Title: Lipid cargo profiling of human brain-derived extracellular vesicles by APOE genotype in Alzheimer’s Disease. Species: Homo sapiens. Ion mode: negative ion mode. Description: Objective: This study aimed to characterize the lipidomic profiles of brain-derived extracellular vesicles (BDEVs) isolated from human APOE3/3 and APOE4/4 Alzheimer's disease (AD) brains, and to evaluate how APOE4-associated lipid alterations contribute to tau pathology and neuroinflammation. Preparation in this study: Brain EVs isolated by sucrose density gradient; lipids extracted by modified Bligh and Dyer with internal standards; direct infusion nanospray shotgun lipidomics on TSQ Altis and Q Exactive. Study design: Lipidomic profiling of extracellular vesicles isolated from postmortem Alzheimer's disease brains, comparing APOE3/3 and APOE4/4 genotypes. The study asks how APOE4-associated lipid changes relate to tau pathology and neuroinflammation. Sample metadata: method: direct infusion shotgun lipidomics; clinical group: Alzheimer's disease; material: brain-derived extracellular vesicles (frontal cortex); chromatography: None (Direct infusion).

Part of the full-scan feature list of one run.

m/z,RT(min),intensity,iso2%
584.301,2.20,5.6e4,-
756.520,2.20,5.0e4,-
564.331,2.21,7.6e4,-
912.570,2.21,7.1e4,-
942.929,2.21,6.8e4,-
626.952,2.21,5.4e4,-
668.380,2.22,8.2e4,-
724.530,2.22,7.5e4,-
607.363,2.22,7.0e4,-
654.364,2.22,6.7e4,-
800.502,2.22,6.3e4,-
859.664,2.22,6.1e4,-
754.517,2.22,6.1e4,-
897.570,2.22,6.1e4,-
562.316,2.22,8.5e4,-
870.552,2.24,7.6e4,-
885.505,2.24,7.2e4,-
889.674,2.24,7.2e4,-
752.012,2.24,7.2e4,-
860.542,2.24,7.1e4,-
918.545,2.24,6.9e4,-
846.661,2.24,6.9e4,-
905.660,2.24,6.4e4,-
806.502,2.24,6.3e4,-
793.505,2.24,6.2e4,-
675.943,2.24,6.1e4,-
919.840,2.24,5.6e4,-
899.531,2.25,8.5e4,-
606.379,2.25,8.2e4,-
699.480,2.25,7.7e4,-
576.955,2.25,6.6e4,-
822.635,2.25,6.2e4,-
854.557,2.27,4.9e4,-
725.940,2.28,6.0e4,-
581.435,2.28,5.6e4,-
695.415,2.28,5.4e4,-
593.373,2.29,7.8e4,-
753.505,2.29,6.6e4,-
651.389,2.29,6.5e4,-
726.947,2.29,5.6e4,-
901.629,2.29,5.3e4,-
634.337,2.29,5.2e4,-
798.486,2.29,8.5e4,-
853.510,2.29,8.5e4,-
947.516,2.29,5.8e4,-
776.944,2.29,4.7e4,-
700.502,2.30,7.3e4,-
914.506,2.30,7.1e4,-
902.606,2.30,6.9e4,-
610.918,2.33,8.3e4,-
776.524,2.33,7.8e4,-
942.929,2.33,6.6e4,-
826.491,2.33,6.5e4,-
905.659,2.33,5.7e4,-
934.945,2.35,5.8e4,-
886.943,2.35,5.7e4,-
812.508,2.35,5.5e4,-
696.374,2.36,7.4e4,-
831.539,2.36,7.3e4,-
854.936,2.36,4.6e4,-
889.674,2.37,7.8e4,-
710.472,2.37,6.3e4,-
822.635,2.37,4.5e4,-
937.943,2.38,6.7e4,-
760.488,2.38,6.0e4,-
919.840,2.38,4.9e4,-
678.363,2.38,4.4e4,-
747.481,2.39,4.8e4,-
881.502,2.40,5.5e4,-
842.936,2.40,5.4e4,-
942.929,2.40,5.4e4,-
701.495,2.41,6.3e4,-
776.944,2.41,5.5e4,-
984.828,2.41,5.4e4,-
871.537,2.42,6.2e4,-
769.519,2.42,5.8e4,-
803.544,2.42,5.7e4,-
744.484,2.42,5.5e4,-
869.538,2.42,5.3e4,-
593.373,2.43,7.1e4,-
850.666,2.43,5.3e4,-
872.676,2.45,5.4e4,-
560.591,2.46,6.3e4,-
886.512,2.47,8.6e4,-
754.517,2.47,7.9e4,-
886.943,2.47,6.3e4,-
762.567,2.48,8.1e4,-
610.918,2.48,7.7e4,-
607.363,2.48,6.9e4,-
654.364,2.48,6.6e4,-
846.661,2.48,6.5e4,-
584.300,2.48,5.4e4,-
843.554,2.48,5.2e4,-
795.520,2.49,8.4e4,-
823.567,2.49,8.2e4,-
661.548,2.49,7.5e4,-
775.937,2.49,7.5e4,-
651.389,2.49,6.3e4,-
594.342,2.49,5.9e4,-
947.516,2.49,4.9e4,-
800.503,2.49,8.4e4,-
842.935,2.49,8.0e4,-
709.442,2.49,7.7e4,-
726.947,2.49,7.2e4,-
597.430,2.49,5.7e4,-
747.481,2.50,6.5e4,-
752.012,2.52,6.7e4,-
838.526,2.52,6.3e4,-
678.364,2.52,5.1e4,-
885.597,2.54,7.3e4,-
885.505,2.54,6.9e4,-
729.565,2.54,6.2e4,-
695.415,2.54,5.6e4,-
867.523,2.56,8.5e4,-
914.505,2.56,7.6e4,-
790.505,2.56,7.4e4,-
744.483,2.56,7.2e4,-
826.491,2.56,7.1e4,-
937.943,2.56,7.0e4,-
740.539,2.56,6.3e4,-
754.517,2.56,6.2e4,-
876.938,2.56,6.0e4,-
855.506,2.56,6.0e4,-
650.369,2.56,8.4e4,-
872.676,2.56,8.2e4,-
754.539,2.56,7.6e4,-
894.626,2.56,7.5e4,-
803.544,2.56,7.3e4,-
595.388,2.56,6.7e4,-
825.934,2.56,6.2e4,-
984.829,2.56,5.4e4,-
846.662,2.59,8.2e4,-
902.606,2.59,8.0e4,-
761.495,2.59,5.8e4,-
919.840,2.59,5.7e4,-
902.841,2.59,5.5e4,-
628.527,2.59,5.5e4,-
768.958,2.60,8.2e4,-
699.982,2.60,7.6e4,-
769.520,2.60,7.1e4,-
871.952,2.60,6.8e4,-
842.935,2.61,8.5e4,-
912.569,2.61,6.6e4,-
653.493,2.61,6.4e4,-
899.532,2.61,6.3e4,-
776.438,2.61,6.2e4,-
971.946,2.61,5.4e4,-
676.950,2.61,5.3e4,-
608.321,2.62,8.0e4,-
835.627,2.62,7.2e4,-
793.505,2.62,7.2e4,-
597.430,2.62,6.3e4,-
682.395,2.62,6.0e4,-
950.535,2.62,6.0e4,-
576.955,2.62,5.5e4,-
860.541,2.63,6.8e4,-
607.364,2.63,6.7e4,-
686.605,2.63,7.5e4,-
889.674,2.63,5.8e4,-
594.342,2.63,5.7e4,-
781.539,2.65,6.2e4,-
709.945,2.65,5.9e4,-
756.519,2.65,5.9e4,-
872.676,2.65,5.9e4,-
754.517,2.65,4.8e4,-
850.666,2.67,7.5e4,-
812.583,2.67,6.7e4,-
899.512,2.67,6.0e4,-
710.473,2.67,5.0e4,-
861.663,2.68,5.0e4,-
870.515,2.70,8.0e4,-
822.635,2.70,6.5e4,-
747.482,2.70,5.9e4,-
796.601,2.70,7.3e4,-
863.640,2.70,7.1e4,-
871.537,2.70,7.0e4,-
838.524,2.70,6.9e4,-
769.572,2.70,6.7e4,-
580.363,2.70,6.6e4,-
877.675,2.70,6.4e4,-
845.537,2.70,6.4e4,-
709.442,2.70,5.5e4,-
855.506,2.70,4.7e4,-
699.982,2.71,8.1e4,-
677.492,2.71,6.5e4,-
889.565,2.71,6.3e4,-
780.570,2.71,6.2e4,-
654.949,2.71,5.3e4,-
676.950,2.71,4.9e4,-
920.946,2.71,4.5e4,-
885.506,2.73,4.9e4,-
651.389,2.76,7.7e4,-
594.883,2.76,6.8e4,-
877.676,2.76,6.4e4,-
947.516,2.76,5.7e4,-
678.364,2.76,5.2e4,-
820.952,2.76,4.5e4,-
564.331,2.77,8.0e4,-
655.564,2.77,7.0e4,-
875.659,2.77,5.8e4,-
